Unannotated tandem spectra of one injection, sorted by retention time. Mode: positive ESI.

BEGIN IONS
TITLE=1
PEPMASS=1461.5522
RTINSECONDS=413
1004.6933 5
1003.7064 14
1002.7135 23
1001.7051 46
975.6687 4
962.7139 9
961.7072 25
960.7133 38
959.6912 100
480.3614 6
END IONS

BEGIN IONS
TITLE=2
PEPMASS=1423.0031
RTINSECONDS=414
962.7136 5
961.7067 19
960.7020 50
959.6978 100
480.3534 17
END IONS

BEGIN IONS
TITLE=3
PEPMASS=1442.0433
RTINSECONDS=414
1439.0260 4
962.7119 5
961.7006 21
960.6987 49
959.6946 100
482.3526 5
481.3547 13
480.3516 43
END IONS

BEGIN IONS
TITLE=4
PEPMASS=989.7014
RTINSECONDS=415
989.7026 9
524.3737 8
523.3639 27
522.3609 52
511.3690 9
510.3594 31
482.3596 10
481.3526 29
480.3486 100
184.0744 26
104.1069 8
END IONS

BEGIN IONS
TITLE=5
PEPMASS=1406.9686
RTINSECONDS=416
944.6660 4
943.6536 8
483.3718 5
482.3600 11
481.3491 31
480.3472 100
464.3172 10
END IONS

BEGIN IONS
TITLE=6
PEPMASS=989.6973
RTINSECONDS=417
989.6983 13
524.3703 8
523.3620 37
522.3610 100
512.3680 7
511.3572 10
510.3585 47
505.3481 4
504.3552 7
502.3346 13
496.3422 16
482.3655 12
481.3553 21
480.3493 94
184.0749 15
105.1126 4
104.1102 22
END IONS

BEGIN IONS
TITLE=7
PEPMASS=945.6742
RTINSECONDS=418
482.3645 20
481.3519 25
480.3492 100
464.3161 6
104.1077 4
END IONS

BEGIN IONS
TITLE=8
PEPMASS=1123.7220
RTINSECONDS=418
644.3843 6
522.3569 8
482.3549 16
481.3519 24
480.3477 100
END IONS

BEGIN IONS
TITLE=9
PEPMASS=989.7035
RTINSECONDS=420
989.7072 19
987.7159 11
522.3610 4
511.3636 14
510.3601 52
509.3840 15
508.3803 54
496.3444 4
482.3623 15
481.3526 28
480.3487 100
184.0760 5
104.1074 11
END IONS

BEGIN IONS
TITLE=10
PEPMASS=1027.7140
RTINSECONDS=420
1027.7166 21
549.3784 20
548.3746 81
522.3610 15
510.3605 14
508.3785 14
482.3574 14
481.3533 27
480.3486 100
184.0739 13
104.1080 20
END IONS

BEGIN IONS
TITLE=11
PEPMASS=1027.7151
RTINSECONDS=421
1027.7197 32
550.3793 5
549.3775 27
548.3749 74
522.3550 5
510.3597 4
508.3808 5
482.3628 13
481.3525 27
480.3488 100
184.0738 5
104.1071 9
END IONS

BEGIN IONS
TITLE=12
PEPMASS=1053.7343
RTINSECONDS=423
1053.7213 17
549.3787 29
548.3751 100
526.3039 10
510.3630 22
508.3766 44
507.3704 30
506.3627 72
506.2837 8
454.3388 32
454.2924 33
454.2521 8
453.3216 13
452.3179 69
436.2907 9
434.3044 8
342.3100 34
341.3063 87
341.2621 10
313.2769 11
184.0693 9
104.1078 18
END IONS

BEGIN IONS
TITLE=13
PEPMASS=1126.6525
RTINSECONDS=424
527.3193 9
526.3184 35
523.3560 4
522.3594 10
342.3089 30
341.3073 100
END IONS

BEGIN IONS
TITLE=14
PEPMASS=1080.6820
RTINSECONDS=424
483.3282 16
482.3289 59
481.3505 23
480.3436 64
342.3134 31
341.3075 100
341.2393 4
104.1018 7
END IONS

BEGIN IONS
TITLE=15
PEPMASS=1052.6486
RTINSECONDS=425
454.3165 6
453.3206 28
452.3172 100
434.3127 4
342.3184 6
341.3075 26
END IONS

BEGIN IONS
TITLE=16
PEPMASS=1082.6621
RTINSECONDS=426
483.3309 12
482.3303 44
480.3521 8
342.3107 20
341.3070 100
END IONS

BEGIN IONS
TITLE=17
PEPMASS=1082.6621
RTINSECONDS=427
483.3337 14
482.3286 48
480.3522 11
342.3107 26
341.3073 100
END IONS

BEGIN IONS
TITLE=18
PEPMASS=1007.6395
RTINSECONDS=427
526.3163 11
483.3319 12
482.3294 52
481.3451 4
480.3465 17
343.3176 6
342.3105 27
341.3086 100
310.3121 5
END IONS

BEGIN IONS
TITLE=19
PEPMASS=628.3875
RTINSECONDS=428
592.3719 4
574.3582 6
545.3474 17
544.3453 68
526.3375 5
276.0677 36
250.0506 6
220.0390 46
206.1043 16
189.0948 12
188.0926 100
170.0823 9
153.0747 5
152.0709 39
140.0724 21
134.0594 8
123.0642 7
122.0607 51
106.0659 7
END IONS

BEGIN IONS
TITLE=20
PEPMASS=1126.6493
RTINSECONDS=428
527.3196 24
526.3171 100
509.3105 8
508.3083 25
421.2740 14
342.3112 11
341.3073 47
106.0506 10
END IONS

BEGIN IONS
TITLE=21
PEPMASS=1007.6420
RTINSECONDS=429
526.3249 14
525.3059 4
524.3448 5
522.3560 5
509.3174 5
484.3221 5
483.3302 21
482.3311 81
481.3498 19
480.3470 67
480.2279 5
466.3299 4
464.3138 5
438.3049 8
421.2728 10
342.3123 15
341.3061 100
339.2872 6
130.0797 4
END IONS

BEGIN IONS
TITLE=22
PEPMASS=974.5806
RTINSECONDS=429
538.3531 4
527.3257 15
526.3223 43
525.3486 6
524.3472 9
522.3623 5
509.3132 8
508.3092 19
452.3238 8
422.2775 6
421.2742 28
354.3044 9
342.3130 20
341.3091 100
260.0576 10
184.0735 6
130.0855 16
106.0506 13
END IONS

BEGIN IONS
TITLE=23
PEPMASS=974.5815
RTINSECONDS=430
536.3757 6
527.3184 17
526.3177 64
524.3793 8
524.3519 5
523.3566 11
522.3672 7
509.3008 8
508.3060 34
452.3128 14
422.2764 13
421.2718 38
354.2991 8
343.3181 5
342.3108 28
341.3065 100
260.0569 9
184.0742 12
155.0102 8
130.0857 5
106.0515 15
88.0404 6
END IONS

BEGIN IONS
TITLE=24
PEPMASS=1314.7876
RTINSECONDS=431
1053.6289 4
1052.6455 11
1051.6151 20
528.3255 7
527.3237 20
526.3165 100
522.3618 5
496.3462 4
483.3382 11
482.3372 10
END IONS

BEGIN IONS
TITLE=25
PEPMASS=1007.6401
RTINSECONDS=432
526.3192 6
484.3345 4
483.3318 25
482.3278 100
465.3186 5
464.3171 19
421.2758 5
342.3111 8
341.3079 30
END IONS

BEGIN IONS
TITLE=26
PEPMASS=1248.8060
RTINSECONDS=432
1008.6491 9
1007.6431 14
965.6607 5
964.6634 11
963.6514 17
526.3229 8
484.3332 5
483.3370 27
482.3315 100
END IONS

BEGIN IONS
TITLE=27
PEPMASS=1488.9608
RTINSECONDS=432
1009.6412 7
1008.6380 21
1007.6427 30
966.6694 5
965.6677 19
964.6616 55
963.6490 97
963.4733 4
483.3325 43
482.3309 100
482.2652 10
464.3206 5
END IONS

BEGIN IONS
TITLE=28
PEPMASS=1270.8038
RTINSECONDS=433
1009.6329 7
1008.6252 8
1007.6401 14
787.6091 7
786.6184 12
528.3093 5
527.3137 17
526.3076 40
526.2369 8
522.3482 5
484.3326 8
483.3321 17
482.3270 100
341.3009 5
280.1615 5
END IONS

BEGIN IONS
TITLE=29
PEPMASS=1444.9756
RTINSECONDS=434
965.6583 14
964.6565 56
963.6536 100
483.3330 14
482.3297 61
480.3481 4
END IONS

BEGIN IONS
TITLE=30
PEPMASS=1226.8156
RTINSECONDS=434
1007.6266 5
964.6542 12
963.6571 28
484.3398 5
483.3344 26
482.3302 100
END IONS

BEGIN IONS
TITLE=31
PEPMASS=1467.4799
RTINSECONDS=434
1445.9648 4
1445.0197 4
1009.6606 4
1008.6382 10
1007.6512 19
1005.6989 4
965.6895 9
964.6566 42
963.6562 74
526.3835 5
526.3232 6
525.3793 17
524.3773 46
484.3341 5
483.3396 23
482.3269 100
482.2405 5
480.3415 8
END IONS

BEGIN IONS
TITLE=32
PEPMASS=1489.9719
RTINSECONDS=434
1007.6406 5
964.6569 9
963.6556 23
525.3798 14
524.3771 45
484.3351 5
483.3310 23
482.3292 100
END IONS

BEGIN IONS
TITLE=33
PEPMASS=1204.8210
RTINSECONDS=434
965.6759 8
964.6591 15
963.6740 16
601.3478 5
484.3389 13
483.3306 27
482.3310 100
464.3158 5
341.3008 4
END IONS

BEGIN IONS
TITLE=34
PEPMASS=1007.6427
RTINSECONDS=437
526.3254 10
525.3859 14
524.3755 32
483.3325 26
482.3295 100
481.3516 4
480.3532 17
465.3278 5
464.3182 15
421.2768 6
342.3122 10
341.3085 34
184.0750 32
END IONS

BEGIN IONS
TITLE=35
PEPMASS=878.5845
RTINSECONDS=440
527.3177 9
526.3162 38
508.3112 13
422.2728 5
421.2746 37
354.3050 6
342.3103 18
341.3078 100
260.0522 7
155.0133 8
106.0521 17
88.0410 4
END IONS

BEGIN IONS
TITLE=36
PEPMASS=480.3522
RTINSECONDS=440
480.3490 15
341.3068 11
339.2967 5
310.3133 6
240.1039 24
185.0773 5
184.0759 100
181.0271 29
166.0650 11
125.0025 43
104.1083 79
98.9827 4
86.0982 19
END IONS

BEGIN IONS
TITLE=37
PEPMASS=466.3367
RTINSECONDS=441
392.2994 9
313.3413 5
312.3286 26
310.3009 5
295.3258 30
294.3199 100
292.3022 5
204.1223 4
184.0791 4
155.0125 11
125.1373 8
125.0007 13
124.0207 4
112.1122 4
105.0717 4
104.1067 11
END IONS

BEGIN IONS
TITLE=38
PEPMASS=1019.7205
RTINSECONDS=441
1019.7231 28
526.3850 5
525.3871 27
524.3804 100
509.3545 4
506.3667 4
498.3534 4
497.3497 19
496.3483 79
494.3705 5
184.0756 12
104.1097 16
END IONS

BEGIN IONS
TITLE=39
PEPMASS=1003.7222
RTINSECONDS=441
1003.7283 10
526.3789 5
525.3810 27
524.3783 100
482.3662 11
481.3539 9
480.3524 43
184.0779 7
104.1094 6
END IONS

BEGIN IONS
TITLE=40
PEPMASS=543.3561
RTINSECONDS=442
506.3687 7
488.2862 8
487.2892 100
341.3086 8
146.9852 8
104.1088 74
86.0979 4
END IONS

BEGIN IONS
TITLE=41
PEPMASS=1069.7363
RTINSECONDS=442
1069.7477 26
550.3989 29
548.3698 11
547.3661 32
546.3641 100
538.3953 7
525.3817 6
524.3826 41
487.2951 7
184.0775 26
105.1115 6
104.1088 55
END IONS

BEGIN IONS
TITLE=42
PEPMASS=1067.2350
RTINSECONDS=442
548.3624 5
547.3602 20
546.3616 100
546.2909 6
538.3983 7
526.3857 15
525.3888 46
524.3773 53
104.1095 54
END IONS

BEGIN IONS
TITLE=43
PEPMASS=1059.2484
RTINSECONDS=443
1050.7671 5
1049.7655 22
1048.7559 43
1048.6554 6
1047.7595 52
627.4919 9
547.3614 9
546.3577 42
526.3838 9
525.3890 29
524.3804 100
524.2665 6
488.3079 5
184.0816 6
105.1006 5
104.1033 10
END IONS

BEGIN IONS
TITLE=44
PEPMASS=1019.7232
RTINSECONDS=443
1019.7161 35
526.3983 7
525.3823 32
524.3806 100
498.3626 9
497.3477 14
496.3473 87
496.2706 5
495.3786 5
494.3646 8
478.3297 7
184.0762 30
105.1188 4
104.1082 14
END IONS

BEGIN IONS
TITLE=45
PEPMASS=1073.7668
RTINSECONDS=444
1073.7703 15
1070.7435 10
1069.7284 7
551.4064 10
550.3991 54
548.3752 7
547.3666 23
546.3644 54
525.3813 24
524.3810 100
506.3687 4
487.2940 4
184.0765 47
104.1086 26
END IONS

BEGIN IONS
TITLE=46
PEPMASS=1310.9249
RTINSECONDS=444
1049.7637 27
1049.6952 5
1048.7556 51
1048.6024 4
1047.7592 100
1047.6429 7
525.3926 24
524.3817 45
END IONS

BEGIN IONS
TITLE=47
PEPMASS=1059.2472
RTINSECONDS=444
1050.7693 8
1049.7655 5
1048.7518 14
1047.7737 19
547.3428 5
546.3596 22
525.3914 16
524.3812 100
524.3140 5
492.3490 6
459.8023 6
455.2956 4
END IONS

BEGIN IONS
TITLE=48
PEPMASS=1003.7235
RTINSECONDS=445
1003.7141 21
547.3626 6
546.3624 21
538.3854 8
526.3989 4
525.3791 25
524.3798 100
483.3699 7
482.3632 17
481.3563 11
480.3542 53
466.3382 9
184.0781 22
104.1066 17
END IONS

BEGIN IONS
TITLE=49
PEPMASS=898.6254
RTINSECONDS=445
548.3689 6
547.3627 28
546.3580 100
546.2539 8
524.3788 16
489.9733 4
488.3011 5
487.2916 25
467.3480 5
466.3308 12
347.2168 4
294.3244 5
104.1091 25
END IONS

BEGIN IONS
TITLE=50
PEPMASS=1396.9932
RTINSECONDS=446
933.6699 12
932.6693 43
931.6645 81
468.3415 5
467.3414 26
466.3351 100
END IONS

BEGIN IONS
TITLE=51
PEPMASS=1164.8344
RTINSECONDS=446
932.6717 11
931.6649 20
468.3438 4
467.3403 26
466.3359 100
END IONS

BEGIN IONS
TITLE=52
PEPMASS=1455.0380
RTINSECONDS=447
990.7123 6
989.7131 13
526.3828 6
525.3796 28
524.3778 100
467.3474 4
466.3382 12
END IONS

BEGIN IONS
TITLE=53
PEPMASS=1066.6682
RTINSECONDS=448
602.4280 4
601.4207 15
600.4104 52
467.3410 24
466.3349 100
448.3277 4
423.2911 4
184.0757 4
104.1108 5
END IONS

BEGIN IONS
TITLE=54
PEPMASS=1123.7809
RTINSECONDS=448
1123.7749 16
602.4262 5
601.4136 19
600.4124 44
600.3457 5
526.3841 6
526.3260 12
525.3788 31
524.3793 100
508.3236 5
341.3071 7
184.0800 8
104.1089 9
END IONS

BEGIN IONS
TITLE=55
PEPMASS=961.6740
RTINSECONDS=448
550.3920 6
546.3745 4
525.3906 13
524.3793 29
498.3600 8
497.3480 32
496.3482 100
480.3537 11
478.3372 6
466.3371 5
466.2694 4
438.3130 7
355.3289 6
185.0929 6
184.0735 30
END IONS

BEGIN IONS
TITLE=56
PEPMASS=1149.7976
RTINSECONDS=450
1149.7935 6
601.4153 4
600.4075 13
552.3888 5
551.3945 34
550.3917 100
550.3135 7
524.3743 5
184.0765 4
104.1075 11
END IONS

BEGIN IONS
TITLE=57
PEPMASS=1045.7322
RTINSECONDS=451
1045.7469 18
599.4580 6
572.3779 8
552.3914 7
551.3996 23
550.3958 100
525.3880 13
524.3763 74
520.3450 5
498.3519 9
497.3552 21
496.3481 74
184.0771 17
104.1064 27
END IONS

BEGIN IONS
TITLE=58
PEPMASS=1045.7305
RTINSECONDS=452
1045.7333 20
1043.7240 4
653.4987 5
627.4924 4
572.3825 4
552.4061 7
551.4014 41
550.3932 100
550.2964 5
546.3602 7
532.3784 5
525.3795 26
524.3773 79
522.3566 6
520.3387 5
498.3694 6
497.3411 12
496.3460 50
184.0737 27
104.1085 22
END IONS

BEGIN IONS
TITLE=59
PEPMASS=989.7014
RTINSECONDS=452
551.3970 9
550.3885 29
528.3135 4
526.4000 4
525.3821 36
524.3772 100
524.3024 4
508.2910 6
497.3542 15
496.3479 41
492.3517 8
466.3313 19
260.0617 5
184.0754 20
104.1075 12
END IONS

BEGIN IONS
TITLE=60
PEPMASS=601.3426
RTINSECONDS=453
517.3116 5
342.3089 19
341.3093 100
285.2812 6
267.2669 11
261.0419 5
184.0742 37
173.0267 5
155.0132 16
123.1189 6
104.1059 9
98.9846 19
END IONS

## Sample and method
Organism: Mus musculus
Acquired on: maXis
This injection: treatment: gavage of phenylalanocholic, leucocholic and tyrosocholic acid mix; background: antibiotic treated (ampicillin, vancomycin, neomycin, metronidazole); health: healthy; extract: methanol-water (7:3); material: stomach; method: C18 reverse phase, ESI positive, maXis Impact HD
Project: Antibiotic Mice All Tissue
Keywords: Antibiotics, Bile Acids, Mice tissue
